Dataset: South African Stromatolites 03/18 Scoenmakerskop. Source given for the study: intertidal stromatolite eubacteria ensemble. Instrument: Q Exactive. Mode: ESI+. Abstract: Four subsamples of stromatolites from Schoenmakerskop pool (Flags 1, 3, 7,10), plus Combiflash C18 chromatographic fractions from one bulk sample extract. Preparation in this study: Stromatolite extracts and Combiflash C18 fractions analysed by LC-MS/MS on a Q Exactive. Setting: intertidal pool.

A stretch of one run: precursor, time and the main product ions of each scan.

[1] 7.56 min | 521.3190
strong (>30%): 111.0442 521.3187
medium (5-30%): 194.9999 251.0262
weak (<5%): 83.0494 97.0286

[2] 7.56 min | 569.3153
strong (>30%): 569.3167
medium (5-30%): 95.0106 216.9820 273.0081 289.0036
weak (<5%): 91.9056 104.0615 119.8832 144.9609 149.0211 158.9765 196.9554 227.0022 270.9926 276.8803 291.0185

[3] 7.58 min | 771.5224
strong (>30%): 195.0031
medium (5-30%): 252.1445 501.2885 577.5185 599.4998 739.5186
weak (<5%): 118.0865 253.1475 500.2868

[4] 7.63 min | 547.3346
strong (>30%): 111.0443 269.0370
medium (5-30%): 195.0000 251.0263
weak (<5%): 83.0494 547.3354

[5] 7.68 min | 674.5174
strong (>30%): 236.1496 642.4943
medium (5-30%): 144.1022 372.2390 386.2540 404.2647 456.3682 474.3789 587.4295
weak (<5%): 236.1274 600.4572

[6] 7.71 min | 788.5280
strong (>30%): 307.1521 701.4606
medium (5-30%): 714.4927 788.5292
weak (<5%): 85.0287 113.0599

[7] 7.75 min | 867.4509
strong (>30%): 148.0346 220.0348 391.1609 799.4617
medium (5-30%): 210.0506 220.0564 232.1284 333.1183 397.1740 409.1714 475.2545 578.3164 624.3954 679.3091 763.4027
weak (<5%): 188.0687 510.2584 821.4410

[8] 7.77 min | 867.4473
strong (>30%): 148.0347 220.0350 391.1606 799.4631
medium (5-30%): 210.0506 232.1290 333.1195 397.1746 409.1729 475.2546 493.2649 510.2568 578.3189 624.4009 657.3248 679.3032 763.3995
weak (<5%): 821.4442

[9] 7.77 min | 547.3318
strong (>30%): 111.0442 269.0369
medium (5-30%): 195.0000 251.0264 547.3324
weak (<5%): 83.0495

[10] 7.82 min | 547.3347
strong (>30%): 111.0443 195.0000 269.0370
medium (5-30%): 251.0263 547.3347
weak (<5%): 83.0494

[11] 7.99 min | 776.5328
strong (>30%): 321.1680 689.4612
medium (5-30%): 95.0857 604.5397 702.4957 776.5275
weak (<5%): 81.0701 109.1014 113.0599 236.1503 433.2201 744.5391

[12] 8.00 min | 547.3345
strong (>30%): 111.0443 269.0370
medium (5-30%): 195.0000 251.0263 547.3340

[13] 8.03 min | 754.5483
strong (>30%): 236.1496 722.5195 754.5457
medium (5-30%): 95.0860 144.1019 367.3799 373.2678 374.2420 456.3681 458.5374 466.2834 474.3799 484.2906 516.3209 565.5200 603.9360

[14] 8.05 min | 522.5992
strong (>30%): 522.5976
medium (5-30%): 111.0442
weak (<5%): 83.0495 85.1015 97.0286 104.9686 112.0474 169.9418 195.0000 251.0262 252.0312 270.3162 394.8630

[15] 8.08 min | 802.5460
strong (>30%): 321.1679 715.4764
medium (5-30%): 802.5446
weak (<5%): 113.0597 728.5060

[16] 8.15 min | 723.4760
strong (>30%): 282.1316 366.2262 489.3192 563.3804 576.3879
medium (5-30%): 123.0052 182.0787 195.0630 267.0843 279.1570 351.1783 354.1537 405.2245 417.2980 438.2470 504.3655 647.4744 705.5521

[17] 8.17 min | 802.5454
strong (>30%): 715.4762
medium (5-30%): 113.0596 321.1678 433.2210 728.5055 802.5477
weak (<5%): 85.0284 142.1233

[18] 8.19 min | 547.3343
strong (>30%): 111.0442 269.0370
medium (5-30%): 195.0000 251.0260
weak (<5%): 547.3314

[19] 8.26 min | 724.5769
strong (>30%): 236.1496 706.5625
medium (5-30%): 144.1020 452.3376 454.3535 470.3482 472.3645
weak (<5%): 162.1129

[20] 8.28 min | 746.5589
strong (>30%): 659.4893 746.5570
medium (5-30%): 293.2080 389.2655 405.2619 643.4921 687.4815
weak (<5%): 91.9044 113.0599 236.1494 728.5446

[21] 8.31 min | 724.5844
strong (>30%): 236.1496 706.5629
medium (5-30%): 144.1020 452.3370 454.3519 466.3182 470.3477 472.3637
weak (<5%): 162.1129 448.3045 494.3495

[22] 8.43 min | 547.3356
strong (>30%): 111.0443 269.0370
medium (5-30%): 195.0001 251.0259
weak (<5%): 547.3317

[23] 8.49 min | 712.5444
strong (>30%): 236.1496 694.5631 712.5374
medium (5-30%): 120.9665 144.1023 164.0089 236.1272 299.7748 430.2809 442.3532 448.2900 452.3408 460.3654 470.3494 482.3842 500.3954 523.4741 549.4856

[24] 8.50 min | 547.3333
strong (>30%): 111.0442 269.0370
medium (5-30%): 195.0000 251.0258
weak (<5%): 547.3307

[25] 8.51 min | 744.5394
strong (>30%): 657.4707
medium (5-30%): 291.1935 403.2455 670.4983 744.5385
weak (<5%): 113.0598 389.2656 685.4645 712.5381

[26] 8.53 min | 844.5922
strong (>30%): 757.5239 844.5908
medium (5-30%): 91.9042 113.0597 236.1497 345.2046 363.2148 417.2992 475.2679 671.4491 741.5222
weak (<5%): 269.8910 322.1028 415.8766 541.7067 568.0530 612.9114 749.1750

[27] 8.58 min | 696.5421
strong (>30%): 236.1497 696.5421
medium (5-30%): 144.1021 400.2701 418.2816 496.4030 514.4113
weak (<5%): 91.9070 162.1138 288.9223 609.3887

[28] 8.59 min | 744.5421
strong (>30%): 657.4714
medium (5-30%): 291.1928 403.2444 670.4981 744.5374
weak (<5%): 91.9032 142.1235 195.0029

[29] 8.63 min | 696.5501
strong (>30%): 236.1497 696.5437
medium (5-30%): 91.9030 144.1018 400.2702 418.2825 496.3996 514.4101 609.3897
weak (<5%): 81.0701 162.1117 288.8527 421.7559

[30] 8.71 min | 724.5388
strong (>30%): 236.1497 637.4664 706.5634 724.5389
medium (5-30%): 144.1021 381.2232 446.3508 496.3649 650.4890
weak (<5%): 85.0289 91.9053 142.1226 237.1500 269.1693 391.2813 428.3389

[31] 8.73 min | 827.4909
strong (>30%): 827.4898
medium (5-30%): 135.8281 311.1359 313.9055 397.1727 567.3397 740.5181 769.4407 810.2443
weak (<5%): 176.0289 271.1073

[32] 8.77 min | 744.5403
strong (>30%): 657.4706
medium (5-30%): 113.0603 195.0036 291.1929 403.2462 744.5406
weak (<5%): 173.9983 203.0807 203.1015 342.1804 411.0840 509.6616 670.5043

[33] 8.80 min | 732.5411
strong (>30%): 645.4705
medium (5-30%): 291.1928 658.5009 732.5444
weak (<5%): 113.0597 403.2461 449.2277 458.3882 673.4747

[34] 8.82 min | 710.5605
strong (>30%): 236.1496 710.5568
medium (5-30%): 144.1023 428.3027 442.3524 446.3104 456.3708 460.3639 468.3351 486.3422 500.3947 692.5865
weak (<5%): 115.0240 162.1117 237.8123

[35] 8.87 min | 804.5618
strong (>30%): 717.4919
medium (5-30%): 349.1994 461.2535 730.5192 804.5613
weak (<5%): 236.1500

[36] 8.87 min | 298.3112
strong (>30%): 298.3111
medium (5-30%): 87.9771 173.9892 184.8890
weak (<5%): 85.1017 91.9055 215.9989 267.0079

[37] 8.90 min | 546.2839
strong (>30%): 250.1264 282.1526
weak (<5%): 176.1436 378.0960

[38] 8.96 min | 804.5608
strong (>30%): 717.4921
medium (5-30%): 349.1990 461.2514 730.5248 804.5609

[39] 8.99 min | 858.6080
strong (>30%): 377.2303 771.5380
medium (5-30%): 91.9031 236.1500 404.8323 858.6077
weak (<5%): 147.0364

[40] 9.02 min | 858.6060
strong (>30%): 771.5387
medium (5-30%): 377.2310 498.1703 524.6031 755.5404 858.6122
weak (<5%): 112.9144 235.7690 567.8918

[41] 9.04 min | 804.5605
strong (>30%): 717.4926
medium (5-30%): 236.1499 349.1993 461.2527 730.5231 804.5646
weak (<5%): 113.0599

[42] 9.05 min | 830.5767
strong (>30%): 743.5079
medium (5-30%): 349.1999 461.2522 756.5374 830.5738
weak (<5%): 565.8080 734.4996

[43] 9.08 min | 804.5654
strong (>30%): 717.4925 804.5706
medium (5-30%): 236.1495 349.1986 461.2517 730.5266
weak (<5%): 91.9018 91.9066 113.0601 197.0439 307.1513 340.2240 369.0642 421.0964 461.8091 786.5829

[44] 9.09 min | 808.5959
strong (>30%): 236.1497 500.3944 776.5685 808.5955
medium (5-30%): 144.1018 482.3851 512.3221
weak (<5%): 137.0601 162.1120 213.8400 282.1218 494.3120

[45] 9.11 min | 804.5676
strong (>30%): 717.4918 804.5721
medium (5-30%): 91.9049 113.0596 236.1498 278.9739 307.1532 349.1993 461.2507 730.5211 786.5922
weak (<5%): 85.0291 144.1027 146.0867 426.6685 469.4897 568.4259

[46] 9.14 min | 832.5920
strong (>30%): 745.5222
medium (5-30%): 377.2304 832.5977
weak (<5%): 91.9050 142.1226 356.6841 489.2822 549.1710 773.5194 809.5764

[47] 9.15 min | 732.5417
strong (>30%): 645.4714 732.5441
medium (5-30%): 113.0601 291.1945 658.5048
weak (<5%): 91.9045 501.9334

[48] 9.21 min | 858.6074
strong (>30%): 771.5378
medium (5-30%): 377.2304 489.2871 593.0510 755.5457 858.6098
weak (<5%): 113.0597 277.1419 426.4444

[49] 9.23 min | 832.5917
strong (>30%): 745.5231
medium (5-30%): 377.2304 832.5956
weak (<5%): 113.0598 277.1413 489.2834 561.4155 773.5187

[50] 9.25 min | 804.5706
strong (>30%): 717.4933
medium (5-30%): 236.1494 321.1663 323.2231 433.2179 730.5265 786.5810 804.5717
weak (<5%): 138.8193 305.2129 482.3864 718.5587

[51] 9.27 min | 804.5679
strong (>30%): 717.4945
medium (5-30%): 113.0599 236.1493 321.1679 433.2186 730.5250 786.5848 804.5666
weak (<5%): 130.0890 135.8939 243.7951 270.2624 493.6582 522.3447 590.8461

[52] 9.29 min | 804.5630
strong (>30%): 717.4924
medium (5-30%): 91.9046 103.9564 113.0598 236.1485 321.1680 433.2225 730.5241 786.5888 804.5747
weak (<5%): 109.0576 142.1226 352.9137 724.5762

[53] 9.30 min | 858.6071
strong (>30%): 377.2303 771.5383
medium (5-30%): 489.2813 858.6071
weak (<5%): 277.1417 799.5287

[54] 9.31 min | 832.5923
strong (>30%): 745.5234
medium (5-30%): 377.2303 832.5951
weak (<5%): 85.0284 489.2831 508.4334 614.5565 729.5350

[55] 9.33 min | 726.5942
strong (>30%): 236.1495 708.5779
medium (5-30%): 144.1020 452.3384 456.3680 470.3481 474.3802 498.3786
weak (<5%): 162.1123

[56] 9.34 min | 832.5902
strong (>30%): 745.5239
medium (5-30%): 377.2327 489.2831 832.6017
weak (<5%): 96.1168 113.0599 137.0378 308.2425 331.8646 705.2303 745.3231

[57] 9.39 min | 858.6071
strong (>30%): 771.5385
medium (5-30%): 377.2303 858.6077
weak (<5%): 113.0576 277.1412 489.2809 587.4288 799.5331

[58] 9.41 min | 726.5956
strong (>30%): 236.1494 708.5777
medium (5-30%): 144.1020 452.3382 456.3683 470.3467 474.3807 498.3794
weak (<5%): 120.9664 162.1122 571.4692

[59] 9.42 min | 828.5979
strong (>30%): 347.2202 741.5266
medium (5-30%): 91.9044 116.0708 754.5690 828.6050
weak (<5%): 348.0914 565.7238 660.7338

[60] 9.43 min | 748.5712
strong (>30%): 661.5020 748.5723
medium (5-30%): 236.1501 405.2609 645.5038 689.4940
weak (<5%): 113.0595 391.2827
